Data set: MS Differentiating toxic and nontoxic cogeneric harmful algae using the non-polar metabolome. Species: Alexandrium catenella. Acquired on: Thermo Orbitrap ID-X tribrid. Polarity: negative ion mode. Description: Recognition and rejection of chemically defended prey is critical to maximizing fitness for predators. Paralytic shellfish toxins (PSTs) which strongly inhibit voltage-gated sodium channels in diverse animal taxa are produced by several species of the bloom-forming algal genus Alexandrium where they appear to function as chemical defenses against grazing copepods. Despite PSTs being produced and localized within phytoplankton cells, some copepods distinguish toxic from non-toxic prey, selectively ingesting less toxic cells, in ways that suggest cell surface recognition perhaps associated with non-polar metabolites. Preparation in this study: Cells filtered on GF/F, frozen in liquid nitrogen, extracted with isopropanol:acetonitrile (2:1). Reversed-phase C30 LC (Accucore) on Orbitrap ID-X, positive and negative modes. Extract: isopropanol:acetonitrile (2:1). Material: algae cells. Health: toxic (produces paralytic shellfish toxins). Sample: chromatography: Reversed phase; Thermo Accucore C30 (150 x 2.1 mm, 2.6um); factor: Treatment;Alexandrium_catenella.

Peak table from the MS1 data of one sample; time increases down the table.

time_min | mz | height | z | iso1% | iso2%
2.25 | 727.226 | 7.3e4 | - | - | -
2.26 | 703.145 | 4.3e5 | 1 | 46 | 55
2.26 | 833.425 | 2.9e5 | 1 | 39 | 33
2.26 | 659.401 | 2.1e5 | 1 | 46 | -
2.26 | 958.435 | 1.8e5 | - | - | -
2.26 | 957.432 | 1.8e5 | - | - | -
2.26 | 895.447 | 1.8e5 | - | - | -
2.26 | 223.029 | 1.6e5 | - | - | -
2.26 | 797.448 | 1.5e5 | 1 | 66 | -
2.26 | 259.002 | 1.5e5 | - | - | -
2.26 | 782.470 | 1.5e5 | 1 | 54 | -
2.26 | 718.438 | 1.4e5 | 1 | 45 | -
2.26 | 670.417 | 1.3e5 | - | - | -
2.26 | 678.846 | 1.2e5 | - | - | -
2.26 | 893.431 | 1.0e5 | - | - | -
2.26 | 358.994 | 9.9e4 | - | - | -
2.26 | 473.005 | 9.5e4 | - | - | -
2.26 | 226.995 | 9.0e4 | - | - | -
2.26 | 326.988 | 8.3e4 | - | - | -
2.26 | 939.421 | 8.3e4 | - | - | -
2.26 | 724.464 | 7.7e4 | - | - | -
2.26 | 236.996 | 7.4e4 | - | - | -
2.26 | 665.041 | 7.3e4 | - | - | -
2.26 | 607.136 | 7.1e4 | - | - | -
2.27 | 478.391 | 1.4e5 | 1 | 34 | -
2.27 | 710.448 | 8.0e4 | - | - | -
2.27 | 315.007 | 7.1e4 | - | - | -
2.27 | 759.924 | 2.7e5 | 2 | 46 | -
2.27 | 916.510 | 2.2e5 | 1 | 42 | -
2.27 | 355.019 | 1.5e5 | - | - | -
2.27 | 941.437 | 1.2e5 | 1 | 79 | -
2.27 | 769.915 | 9.4e4 | - | - | -
2.27 | 285.244 | 8.6e4 | - | - | -
2.28 | 271.228 | 2.4e5 | - | - | -
2.28 | 665.412 | 2.2e5 | 1 | 44 | -
2.28 | 1033.538 | 2.2e5 | 1 | 54 | -
2.28 | 357.264 | 1.8e5 | - | - | -
2.28 | 977.600 | 1.2e5 | 1 | 76 | -
2.28 | 227.129 | 1.1e5 | - | - | -
2.28 | 685.417 | 9.6e4 | - | - | -
2.28 | 901.479 | 9.2e4 | 1 | 60 | -
2.28 | 1534.880 | 9.0e4 | - | - | -
2.28 | 622.417 | 8.4e4 | - | - | -
2.28 | 579.027 | 7.0e4 | - | - | -
2.29 | 816.527 | 2.4e5 | 1 | 44 | -
2.29 | 817.430 | 1.5e5 | - | - | -
2.29 | 471.333 | 1.2e5 | - | - | -
2.29 | 1103.542 | 1.2e5 | 1 | 42 | -
2.29 | 835.441 | 1.1e5 | - | - | -
2.29 | 326.270 | 9.4e4 | - | - | -
2.29 | 1025.525 | 7.2e4 | - | - | -
2.30 | 741.354 | 3.8e5 | 1 | 25 | -
2.30 | 736.432 | 2.9e5 | 2 | 59 | -
2.30 | 353.248 | 1.3e5 | - | - | -
2.30 | 333.229 | 1.1e5 | - | - | -
2.30 | 771.454 | 1.0e5 | - | - | -
2.30 | 367.003 | 7.8e4 | - | - | -
2.30 | 319.001 | 7.5e4 | - | - | -
2.31 | 327.127 | 4.2e5 | - | - | -
2.31 | 379.234 | 2.4e5 | - | - | -
2.31 | 449.312 | 2.3e5 | - | - | -
2.31 | 1205.724 | 2.0e5 | 2 | 136 | -
2.31 | 989.549 | 2.0e5 | 1 | 65 | -
2.31 | 1088.957 | 1.4e5 | - | - | -
2.31 | 789.456 | 1.3e5 | 1 | 60 | -
2.31 | 857.506 | 1.0e5 | - | - | -
2.31 | 884.530 | 1.0e5 | - | - | -
2.31 | 409.263 | 1.0e5 | - | - | -
2.31 | 835.488 | 9.8e4 | - | - | -
2.31 | 200.859 | 9.5e4 | - | - | -
2.31 | 911.484 | 8.2e4 | - | - | -
2.31 | 655.473 | 8.1e4 | - | - | -
2.31 | 463.022 | 7.9e4 | - | - | -
2.31 | 1111.182 | 7.2e4 | - | - | -
2.31 | 533.006 | 7.1e4 | - | - | -
2.32 | 490.072 | 2.9e5 | - | - | -
2.32 | 231.932 | 2.6e5 | - | - | -
2.32 | 1213.722 | 2.4e5 | 2 | 143 | -
2.32 | 655.338 | 1.4e5 | - | - | -
2.32 | 174.827 | 1.4e5 | - | - | -
2.32 | 1119.683 | 1.3e5 | - | - | -
2.32 | 1117.672 | 1.3e5 | 2 | 152 | -
2.32 | 977.659 | 1.0e5 | - | - | -
2.32 | 907.510 | 8.8e4 | 1 | 47 | -
2.32 | 1109.676 | 8.5e4 | - | - | -
2.32 | 492.069 | 8.2e4 | - | - | -
2.33 | 977.143 | 2.8e5 | 2 | 116 | -
2.33 | 174.829 | 2.5e5 | - | - | -
2.33 | 488.075 | 2.4e5 | - | - | -
2.33 | 172.832 | 2.4e5 | - | - | -
2.33 | 720.444 | 2.4e5 | 2 | 76 | -
2.33 | 591.357 | 2.3e5 | 1 | 52 | -
2.33 | 1455.424 | 1.8e5 | - | - | -
2.33 | 787.477 | 9.6e4 | - | - | -
2.33 | 437.258 | 9.3e4 | - | - | -
2.33 | 717.435 | 9.1e4 | 2 | 83 | -
2.33 | 909.578 | 8.2e4 | - | - | -
2.33 | 453.290 | 7.5e4 | - | - | -
2.34 | 199.805 | 3.9e5 | - | - | -
2.34 | 787.573 | 2.8e5 | 1 | 46 | -
2.34 | 349.012 | 9.9e4 | - | - | -
2.34 | 1207.228 | 8.9e4 | - | - | -
2.34 | 160.842 | 8.1e4 | - | - | -
2.34 | 201.802 | 7.7e4 | - | - | -
2.34 | 158.978 | 7.5e4 | - | - | -
2.35 | 954.631 | 3.5e5 | 1 | 69 | -
2.35 | 848.553 | 3.0e5 | - | - | -
2.35 | 847.542 | 1.7e5 | - | - | -
2.35 | 864.548 | 9.9e4 | - | - | -
2.35 | 1357.924 | 9.9e4 | 1 | 73 | -
2.35 | 513.020 | 8.8e4 | - | - | -
2.35 | 846.537 | 8.2e4 | - | - | -
2.35 | 512.360 | 7.9e4 | - | - | -
2.35 | 399.009 | 7.5e4 | - | - | -
2.36 | 1157.740 | 4.2e5 | 2 | 115 | -
2.36 | 890.564 | 1.9e5 | 1 | 54 | -
2.36 | 987.497 | 1.6e5 | - | - | -
2.36 | 890.502 | 1.2e5 | - | - | -
2.36 | 404.271 | 8.3e4 | - | - | -
2.36 | 464.286 | 8.1e4 | - | - | -
2.37 | 895.545 | 3.0e5 | 1 | 27 | -
2.37 | 995.520 | 1.5e5 | 1 | 96 | -
2.37 | 1002.617 | 1.5e5 | - | - | -
2.37 | 839.564 | 1.3e5 | - | - | -
2.37 | 455.014 | 1.2e5 | - | - | -
2.38 | 437.268 | 1.5e5 | - | - | -
2.38 | 457.402 | 1.1e5 | - | - | -
2.38 | 773.519 | 1.1e5 | - | - | -
2.38 | 194.989 | 9.6e4 | - | - | -
2.38 | 861.568 | 7.0e4 | - | - | -
2.39 | 349.241 | 4.4e5 | - | - | -
2.39 | 357.207 | 4.3e5 | 1 | 26 | -
2.39 | 889.499 | 3.5e5 | - | - | -
2.39 | 421.275 | 2.6e5 | 1 | 42 | -
2.39 | 1037.621 | 1.9e5 | - | - | -
2.39 | 837.537 | 1.9e5 | - | - | -
2.39 | 1365.976 | 1.6e5 | - | - | -
2.39 | 379.285 | 1.5e5 | - | - | -
2.39 | 894.596 | 1.4e5 | - | - | -
2.39 | 352.240 | 1.2e5 | - | - | -
2.39 | 370.271 | 1.2e5 | - | - | -
2.39 | 430.270 | 1.1e5 | - | - | -
2.39 | 505.337 | 1.1e5 | - | - | -
2.39 | 365.269 | 1.1e5 | - | - | -
2.39 | 739.554 | 9.8e4 | - | - | -
2.39 | 893.583 | 8.8e4 | - | - | -
2.39 | 428.270 | 8.6e4 | - | - | -
2.39 | 293.176 | 2.9e5 | - | - | -
2.39 | 475.344 | 2.7e5 | - | - | -
2.39 | 443.302 | 2.6e5 | - | - | -
2.39 | 297.244 | 2.3e5 | - | - | -
2.39 | 431.331 | 2.2e5 | - | - | -
2.39 | 781.428 | 2.2e5 | - | - | -
2.39 | 509.362 | 1.8e5 | - | - | -
2.39 | 585.364 | 1.6e5 | - | - | -
2.39 | 783.426 | 1.6e5 | - | - | -
2.39 | 685.466 | 1.5e5 | - | - | -
2.39 | 869.473 | 1.3e5 | - | - | -
2.39 | 899.463 | 1.2e5 | - | - | -
2.39 | 767.441 | 1.2e5 | - | - | -
2.39 | 979.562 | 1.1e5 | - | - | -
2.39 | 465.336 | 1.1e5 | - | - | -
2.39 | 901.511 | 1.1e5 | - | - | -
2.39 | 449.328 | 9.0e4 | - | - | -
2.40 | 481.300 | 3.9e5 | - | - | -
2.40 | 807.451 | 3.7e5 | 1 | 58 | -
2.40 | 573.310 | 3.5e5 | - | - | -
2.40 | 784.427 | 3.4e5 | 1 | 74 | 58
2.40 | 430.195 | 3.3e5 | 1 | 32 | -
2.40 | 853.476 | 3.0e5 | 1 | 66 | -
2.40 | 173.435 | 2.9e5 | - | - | -
2.40 | 787.427 | 2.6e5 | 1 | 65 | 43
2.40 | 951.494 | 2.4e5 | 1 | 87 | -
2.40 | 757.420 | 2.2e5 | - | - | -
2.40 | 641.440 | 2.1e5 | - | - | -
2.40 | 829.397 | 2.1e5 | - | - | -
2.40 | 856.580 | 2.0e5 | 1 | 54 | -
2.40 | 842.527 | 1.9e5 | 1 | 39 | -
2.40 | 861.420 | 1.7e5 | 1 | 51 | -
2.40 | 299.259 | 1.5e5 | - | - | -
2.40 | 700.446 | 1.2e5 | - | - | -
2.40 | 477.359 | 1.1e5 | - | - | -
2.40 | 716.477 | 1.1e5 | - | - | -
2.40 | 499.365 | 1.1e5 | - | - | -
2.40 | 911.483 | 1.1e5 | - | - | -
2.40 | 805.484 | 9.9e4 | - | - | -
2.40 | 393.240 | 9.2e4 | - | - | -
2.40 | 435.312 | 9.0e4 | - | - | -
2.40 | 544.745 | 9.0e4 | - | - | -
2.40 | 501.036 | 7.6e4 | - | - | -
2.40 | 1334.311 | 7.3e4 | - | - | -
2.41 | 803.508 | 4.3e5 | 1 | 35 | -
2.41 | 877.499 | 3.7e5 | - | - | -
2.41 | 641.390 | 3.3e5 | - | - | -
2.41 | 786.387 | 2.8e5 | - | - | -
2.41 | 997.810 | 2.7e5 | 1 | 82 | -
2.41 | 831.457 | 2.4e5 | - | - | -
2.41 | 553.389 | 2.3e5 | - | - | -
2.41 | 991.528 | 2.3e5 | - | - | -
2.41 | 325.184 | 2.2e5 | - | - | -
2.41 | 1030.638 | 2.1e5 | 2 | 77 | -
2.41 | 285.244 | 2.0e5 | - | - | -
2.41 | 699.414 | 1.9e5 | - | - | -
2.41 | 427.201 | 1.8e5 | - | - | -
2.41 | 892.580 | 1.8e5 | - | - | -
2.41 | 779.462 | 1.4e5 | - | - | -
2.41 | 461.328 | 1.4e5 | - | - | -
2.41 | 1530.129 | 1.2e5 | - | - | -
2.41 | 542.747 | 1.1e5 | - | - | -
2.41 | 826.533 | 1.0e5 | - | - | -
2.41 | 862.006 | 9.6e4 | - | - | -
2.41 | 255.233 | 9.6e4 | - | - | -
2.41 | 777.446 | 9.0e4 | - | - | -
2.41 | 1053.521 | 8.2e4 | - | - | -
2.41 | 606.440 | 7.1e4 | - | - | -
2.42 | 857.506 | 4.4e5 | 1 | 65 | -
2.42 | 481.333 | 3.6e5 | - | - | -
2.42 | 597.413 | 2.9e5 | - | - | -
2.42 | 812.517 | 2.1e5 | 1 | 54 | -
2.42 | 908.575 | 2.1e5 | 1 | 45 | -
2.42 | 433.333 | 1.2e5 | - | - | -
2.42 | 405.301 | 1.1e5 | - | - | -
2.42 | 1793.011 | 1.1e5 | - | - | -
2.42 | 1008.606 | 1.0e5 | - | - | -
2.42 | 837.548 | 1.0e5 | - | - | -
2.42 | 393.301 | 9.8e4 | - | - | -
2.42 | 339.199 | 8.9e4 | - | - | -
2.42 | 339.254 | 8.1e4 | - | - | -
2.43 | 552.392 | 3.1e5 | - | - | -
2.43 | 379.158 | 2.4e5 | - | - | -
2.43 | 829.524 | 2.2e5 | 1 | 52 | -
2.43 | 884.509 | 2.2e5 | 2 | 85 | -
2.43 | 590.370 | 2.1e5 | - | - | -
2.43 | 692.552 | 2.0e5 | - | - | -
2.43 | 811.508 | 1.8e5 | - | - | -
2.43 | 473.328 | 1.8e5 | - | - | -
2.43 | 429.174 | 1.7e5 | - | - | -
2.43 | 748.485 | 1.7e5 | - | - | -
2.43 | 689.448 | 1.5e5 | - | - | -
2.43 | 542.363 | 1.5e5 | - | - | -
2.43 | 975.582 | 1.2e5 | - | - | -
2.43 | 501.315 | 1.0e5 | - | - | -
2.43 | 827.517 | 9.7e4 | 1 | 54 | -
2.43 | 473.306 | 8.6e4 | - | - | -
2.43 | 455.386 | 8.6e4 | - | - | -
2.43 | 875.484 | 8.3e4 | - | - | -
2.43 | 455.192 | 8.1e4 | - | - | -
2.43 | 775.467 | 7.7e4 | - | - | -
2.44 | 429.267 | 4.3e5 | - | - | -
2.44 | 377.268 | 3.5e5 | - | - | -
2.44 | 953.531 | 3.0e5 | 1 | 72 | -
2.44 | 156.981 | 2.5e5 | - | - | -
2.44 | 973.517 | 2.3e5 | - | - | -
2.44 | 618.364 | 2.3e5 | - | - | -
2.44 | 869.575 | 2.2e5 | 1 | 50 | -
2.44 | 1252.828 | 1.6e5 | - | - | -
2.44 | 291.008 | 1.6e5 | - | - | -
2.44 | 665.355 | 1.4e5 | - | - | -
2.44 | 755.381 | 1.0e5 | - | - | -
2.44 | 168.836 | 9.0e4 | - | - | -
2.44 | 874.517 | 8.5e4 | - | - | -
2.44 | 515.016 | 7.1e4 | - | - | -
2.45 | 655.159 | 3.1e5 | 1 | 48 | -
2.45 | 665.406 | 2.7e5 | 1 | 37 | -
2.45 | 381.280 | 2.6e5 | - | - | -
2.45 | 313.079 | 2.0e5 | - | - | -
2.45 | 438.267 | 2.0e5 | - | - | -
2.45 | 475.358 | 2.0e5 | - | - | -
2.45 | 1297.624 | 1.6e5 | 1 | 109 | -
2.45 | 621.377 | 1.2e5 | - | - | -
2.45 | 810.574 | 1.1e5 | - | - | -
2.46 | 1021.572 | 3.3e5 | 1 | 88 | 34
2.46 | 746.470 | 2.7e5 | - | - | -
2.46 | 972.583 | 2.0e5 | - | - | -
2.46 | 710.425 | 1.5e5 | - | - | -
2.46 | 441.370 | 1.2e5 | - | - | -
2.46 | 449.270 | 1.0e5 | - | - | -
2.46 | 487.020 | 9.5e4 | - | - | -
2.46 | 241.011 | 8.6e4 | - | - | -
2.46 | 465.018 | 8.5e4 | - | - | -
2.46 | 174.956 | 8.0e4 | - | - | -
2.46 | 697.407 | 7.9e4 | - | - | -
2.46 | 473.005 | 7.2e4 | - | - | -
2.47 | 970.627 | 2.1e5 | 1 | 58 | -
2.47 | 878.503 | 1.5e5 | - | - | -
2.47 | 402.271 | 1.2e5 | - | - | -
2.47 | 867.559 | 1.1e5 | - | - | -
2.47 | 440.998 | 1.0e5 | - | - | -
2.48 | 1027.554 | 3.3e5 | 1 | 56 | 31
2.48 | 929.360 | 2.4e5 | 1 | 76 | -
2.48 | 695.453 | 1.8e5 | - | - | -
2.48 | 441.203 | 1.6e5 | - | - | -
2.48 | 405.017 | 1.2e5 | - | - | -
2.48 | 250.995 | 1.0e5 | - | - | -
2.48 | 451.002 | 8.0e4 | - | - | -
2.48 | 709.407 | 7.8e4 | - | - | -
2.48 | 385.010 | 7.3e4 | - | - | -
2.48 | 369.035 | 7.2e4 | - | - | -
2.48 | 795.378 | 7.1e4 | - | - | -
2.49 | 905.579 | 3.9e5 | 1 | 52 | -
2.49 | 405.268 | 1.8e5 | - | - | -
2.49 | 1135.570 | 1.6e5 | 1 | 61 | -
2.49 | 373.010 | 1.5e5 | - | - | -
2.49 | 579.027 | 9.4e4 | - | - | -
2.49 | 467.014 | 7.6e4 | - | - | -
2.50 | 595.421 | 3.3e5 | 1 | 43 | -
2.50 | 936.606 | 2.1e5 | 1 | 70 | -
2.50 | 789.493 | 2.0e5 | 1 | 50 | -
2.50 | 757.420 | 1.9e5 | 1 | 54 | -
2.50 | 842.422 | 1.5e5 | 1 | 35 | -
2.50 | 485.349 | 1.5e5 | - | - | -
2.50 | 808.478 | 1.4e5 | 1 | 46 | -
2.50 | 930.574 | 1.4e5 | 1 | 94 | -
2.50 | 845.472 | 1.1e5 | - | - | -
2.50 | 300.992 | 1.0e5 | - | - | -
2.50 | 204.989 | 9.8e4 | - | - | -
2.50 | 387.026 | 8.9e4 | - | - | -
2.50 | 337.029 | 8.5e4 | - | - | -
2.50 | 332.998 | 8.5e4 | - | - | -
2.50 | 505.011 | 8.5e4 | - | - | -
2.50 | 351.008 | 8.4e4 | - | - | -
2.50 | 671.412 | 7.5e4 | - | - | -
2.50 | 447.027 | 7.1e4 | - | - | -
2.50 | 742.444 | 2.7e5 | 1 | 36 | -
2.50 | 299.099 | 2.6e5 | - | - | -
2.50 | 830.543 | 2.5e5 | 1 | 51 | -
2.50 | 355.019 | 1.5e5 | - | - | -
2.50 | 524.278 | 1.1e5 | - | - | -
2.50 | 856.437 | 9.9e4 | - | - | -
2.50 | 180.989 | 8.5e4 | - | - | -
2.50 | 1299.638 | 7.5e4 | 1 | 63 | -
2.51 | 781.420 | 3.9e5 | 1 | 53 | -
2.51 | 912.561 | 3.9e5 | - | - | -
2.51 | 683.416 | 1.4e5 | 1 | 45 | -
2.51 | 659.391 | 1.4e5 | 1 | 49 | -
2.51 | 226.995 | 1.2e5 | - | - | -
2.51 | 437.023 | 1.1e5 | - | - | -
2.51 | 355.321 | 9.4e4 | - | - | -
2.51 | 513.381 | 9.2e4 | - | - | -
2.51 | 569.022 | 8.7e4 | - | - | -
2.51 | 744.454 | 8.3e4 | - | - | -
2.52 | 815.508 | 3.4e5 | 1 | 45 | -
2.52 | 657.354 | 1.7e5 | 1 | 45 | -
2.52 | 311.259 | 1.2e5 | - | - | -
2.52 | 423.007 | 1.1e5 | - | - | -
2.52 | 537.323 | 1.1e5 | - | - | -
2.52 | 455.014 | 9.6e4 | - | - | -
2.52 | 661.435 | 9.1e4 | - | - | -
2.52 | 806.543 | 8.8e4 | - | - | -
2.53 | 772.454 | 4.3e5 | 1 | 44 | 15
2.53 | 327.290 | 2.3e5 | - | - | -
2.53 | 857.506 | 2.2e5 | - | - | -
2.53 | 488.266 | 1.7e5 | - | - | -
2.53 | 323.013 | 1.3e5 | - | - | -
2.53 | 194.989 | 1.0e5 | - | - | -
2.53 | 419.032 | 9.3e4 | - | - | -
2.53 | 683.474 | 8.4e4 | - | - | -
2.53 | 1109.170 | 8.1e4 | - | - | -
2.53 | 176.998 | 7.8e4 | - | - | -
2.53 | 589.314 | 7.4e4 | - | - | -
2.53 | 667.421 | 7.4e4 | - | - | -
2.53 | 212.911 | 7.2e4 | - | - | -
2.53 | 876.488 | 7.1e4 | - | - | -
2.54 | 865.509 | 2.9e5 | 1 | 74 | 36
2.54 | 709.393 | 2.0e5 | - | - | -
2.54 | 847.594 | 1.8e5 | - | - | -
2.54 | 855.595 | 1.6e5 | 1 | 60 | -
2.54 | 1137.585 | 1.5e5 | 1 | 60 | -
2.54 | 471.312 | 1.3e5 | - | - | -
2.54 | 840.442 | 1.2e5 | - | - | -
2.54 | 683.369 | 1.0e5 | 1 | 40 | -
2.54 | 713.402 | 9.9e4 | 1 | 59 | -
2.54 | 435.007 | 8.6e4 | - | - | -
2.54 | 358.994 | 8.2e4 | - | - | -
2.54 | 917.542 | 7.8e4 | - | - | -
2.54 | 551.033 | 7.3e4 | - | - | -
2.54 | 583.038 | 7.2e4 | - | - | -
2.54 | 881.575 | 7.2e4 | - | - | -
2.55 | 655.442 | 2.8e5 | 1 | 37 | -
2.55 | 521.328 | 1.9e5 | - | - | -
2.55 | 345.104 | 1.6e5 | - | - | -
2.55 | 641.107 | 1.3e5 | - | - | -
2.55 | 909.520 | 1.2e5 | - | - | -
2.55 | 283.001 | 1.1e5 | - | - | -
2.55 | 788.532 | 1.1e5 | - | - | -
2.55 | 874.569 | 1.0e5 | - | - | -
2.55 | 469.030 | 9.6e4 | - | - | -
2.55 | 876.548 | 9.2e4 | - | - | -
2.55 | 497.025 | 7.7e4 | - | - | -
2.56 | 655.396 | 1.7e5 | 1 | 60 | -
2.56 | 961.518 | 1.0e5 | 1 | 87 | -
2.56 | 971.502 | 9.7e4 | - | - | -
2.56 | 703.443 | 9.4e4 | 1 | 67 | -
2.56 | 327.254 | 9.0e4 | - | - | -
2.56 | 643.406 | 8.7e4 | - | - | -
2.56 | 666.495 | 8.7e4 | - | - | -
2.56 | 525.381 | 7.9e4 | - | - | -
2.57 | 499.365 | 4.0e5 | 1 | 33 | -
2.57 | 684.451 | 1.8e5 | - | - | -
2.57 | 696.451 | 1.2e5 | 1 | 61 | -
